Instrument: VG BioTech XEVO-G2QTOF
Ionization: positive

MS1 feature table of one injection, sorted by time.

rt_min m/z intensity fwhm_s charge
3.77 137.096 8.4e2 3 -
3.77 133.050 8.2e2 3 -
3.77 289.166 5.9e2 2 -
3.77 449.116 5.9e2 1 -
3.77 435.138 5.3e2 0 -
3.78 417.172 1.0e3 1 -
3.78 127.039 9.2e2 3 -
3.78 224.165 6.8e2 2 -
3.78 277.095 5.7e2 2 -
3.78 689.286 4.6e2 3 -
3.78 163.060 1.0e3 2 1
3.78 842.284 6.4e2 2 1
3.78 827.334 5.4e2 2 -
3.78 527.229 5.1e2 2 -
3.78 395.193 9.7e2 2 -
3.78 265.094 9.3e2 2 -
3.78 619.243 8.2e2 2 2
3.78 501.088 5.0e2 2 -
3.78 253.144 5.0e2 2 -
3.78 245.139 4.6e2 2 -
3.78 620.242 6.5e2 2 -
3.78 189.126 5.0e2 2 -
3.78 423.149 4.8e2 2 -
3.78 97.029 9.1e2 3 -
3.78 217.073 6.6e2 3 -
3.78 233.139 6.6e2 3 -
3.78 85.029 6.4e2 2 -
3.78 827.345 6.2e2 1 -
3.78 422.151 4.9e2 2 -
3.79 435.149 8.9e2 3 -
3.79 427.148 7.8e2 2 -
3.79 215.130 4.9e2 1 -
3.79 621.244 4.7e2 1 -
3.79 438.233 5.2e2 1 -
3.80 147.044 5.1e2 2 -
3.80 449.110 9.3e2 2 -
3.81 97.031 5.9e2 1 -
3.81 440.256 6.1e2 2 -
3.81 187.133 5.2e2 2 -
3.81 359.171 9.8e2 1 -
3.82 433.159 1.1e3 1 -
3.82 448.101 7.6e2 0 -
3.82 964.285 5.2e2 1 -
3.82 481.182 5.6e2 2 -
3.82 963.259 4.9e2 1 -
3.82 197.118 1.2e3 4 -
3.82 934.280 6.7e2 1 -
3.83 567.178 6.4e2 1 -
3.83 177.055 4.9e2 4 -
3.84 964.278 4.9e2 1 -
3.84 197.123 5.7e2 2 -
3.85 365.143 1.0e3 1 -
3.85 158.003 5.6e2 2 -
3.85 567.173 1.0e3 2 -
3.85 933.283 6.9e2 3 -
3.85 111.021 5.7e2 4 -
3.85 158.005 4.8e2 4 -
3.85 365.126 5.2e2 1 -
3.85 933.252 6.5e2 1 -
3.86 233.120 8.3e2 1 -
3.86 163.113 6.2e2 2 -
3.87 233.116 8.1e2 2 1
3.87 233.122 7.4e2 1 -
3.88 503.192 5.8e2 2 -
3.88 251.129 4.6e2 2 -
3.88 624.286 4.7e2 1 -
3.88 225.150 1.3e3 2 -
3.89 123.081 9.7e2 3 -
3.89 309.119 5.7e2 1 1
3.89 207.140 1.2e3 3 1
3.89 649.104 5.0e2 1 -
3.89 1222.345 6.5e2 1 -
3.89 1275.237 5.5e2 1 -
3.89 129.057 5.8e2 1 -
3.90 1221.355 7.1e2 1 -
3.90 309.127 4.9e2 1 -
3.90 365.129 5.6e2 1 -
3.91 451.116 5.4e2 1 -
3.91 129.054 8.3e2 1 -
3.91 440.252 1.3e3 2 -
3.91 1222.317 9.5e2 2 -
3.91 412.219 1.0e3 3 1
3.91 1275.251 6.3e2 1 -
3.91 207.136 5.5e2 2 -
3.92 649.121 1.0e3 2 -
3.92 309.121 7.7e2 3 -
3.92 612.096 6.1e2 1 -
3.92 450.105 1.2e3 1 -
3.92 1222.291 6.4e2 1 -
3.93 129.056 7.3e2 2 -
3.93 510.285 4.6e2 1 -
3.93 433.148 7.3e2 1 -
3.94 227.164 6.0e2 1 -
3.94 649.120 8.8e2 0 -
3.94 510.296 5.1e2 1 -
3.94 1274.227 4.7e2 1 -
3.95 163.133 5.3e2 2 -
3.95 158.961 8.4e2 2 -
3.95 302.041 6.3e2 1 -
3.95 649.122 7.0e2 1 1
3.96 363.147 5.6e2 3 -
3.98 158.004 5.3e2 1 -
3.98 311.132 1.0e3 1 1
3.99 387.203 5.3e2 2 -
3.99 341.138 5.0e2 2 -
3.99 206.084 4.8e2 2 -
3.99 323.126 6.7e2 2 -
3.99 504.198 5.2e2 2 -
3.99 130.966 4.8e2 2 -
3.99 613.162 8.9e2 1 -
3.99 341.144 4.7e2 1 -
4.00 227.166 8.3e2 4 -
4.00 110.021 4.9e2 2 -
4.00 405.129 5.9e2 2 -
4.00 169.087 5.5e2 2 -
4.01 613.187 5.6e2 1 -
4.01 169.085 5.8e2 0 -
4.01 158.003 5.3e2 3 -
4.01 169.977 5.2e2 1 -
4.02 169.088 5.1e2 1 -
4.03 503.186 4.9e2 0 -
4.03 371.154 4.9e2 2 -
4.03 612.160 1.4e3 1 -
4.04 209.156 6.7e2 2 -
4.04 207.140 4.9e2 2 -
4.04 111.021 6.9e2 4 -
4.04 177.057 6.3e2 3 -
4.04 227.168 6.1e2 1 -
4.05 130.967 5.5e2 3 -
4.05 158.005 5.5e2 2 -
4.05 158.008 5.3e2 1 -
4.05 158.962 1.4e3 9 1
4.05 163.041 4.7e2 1 -
4.07 466.106 7.0e2 2 -
4.07 753.447 6.8e2 1 -
4.07 311.237 6.5e2 2 -
4.07 304.057 8.6e2 2 -
4.07 413.344 8.2e2 3 -
4.07 182.192 7.7e2 5 -
4.07 395.333 6.3e2 1 -
4.07 753.436 5.2e2 1 -
4.08 573.383 6.9e2 2 1
4.08 377.324 1.0e3 2 -
4.08 555.378 7.4e2 3 -
4.08 411.331 7.2e2 3 -
4.08 393.317 5.9e2 1 -
4.08 311.246 5.2e2 1 -
4.08 175.148 4.7e2 1 -
4.08 311.241 8.1e2 2 -
4.08 591.393 1.1e3 2 -
4.08 466.112 8.3e2 1 -
4.08 503.252 4.6e2 4 -
4.09 633.129 8.9e2 3 -
4.09 555.370 6.2e2 2 -
4.09 329.249 8.7e2 1 -
4.09 503.264 4.8e2 1 -
4.09 309.119 5.5e2 2 -
4.09 209.156 1.3e3 3 -
4.09 598.187 7.9e2 1 -
4.09 377.318 7.3e2 2 -
4.09 755.347 5.1e2 2 -
4.10 413.353 5.6e2 1 -
4.10 191.144 5.5e2 3 -
4.10 753.331 5.3e2 2 -
4.10 207.140 5.2e2 2 -
4.10 227.166 1.1e3 3 -
4.10 591.383 6.5e2 1 -
4.10 304.047 4.6e2 1 -
4.10 633.122 8.2e2 2 -
4.10 329.253 5.7e2 2 -
4.10 434.275 5.5e2 1 -
4.10 611.151 8.2e2 2 -
4.12 612.168 5.0e2 2 -
4.13 233.118 7.1e2 1 -
4.14 233.121 4.9e2 1 -
4.14 608.296 6.7e2 1 1
4.15 158.006 5.2e2 1 -
4.15 177.056 6.7e2 3 -
4.15 130.968 5.0e2 1 -
4.15 606.266 5.9e2 1 -
4.15 606.282 5.7e2 1 1
4.15 111.020 5.5e2 1 -
4.15 624.290 4.8e2 2 -
4.16 463.122 5.7e2 1 -
4.16 611.176 7.8e2 4 -
4.16 633.134 6.7e2 1 -
4.19 598.195 9.4e2 2 -
4.19 633.119 9.3e2 4 -
4.19 621.361 6.3e2 2 -
4.19 596.102 4.8e2 1 -
4.19 503.253 5.1e2 3 -
4.19 129.055 6.7e2 2 -
4.20 309.118 8.0e2 2 -
4.20 634.128 5.1e2 2 -
4.20 434.114 1.2e3 3 -
4.20 1189.333 1.2e3 3 1
4.20 459.298 7.1e2 2 -
4.20 1189.311 1.3e3 2 -
4.20 1242.249 5.9e2 1 1
4.21 209.154 7.9e2 2 -
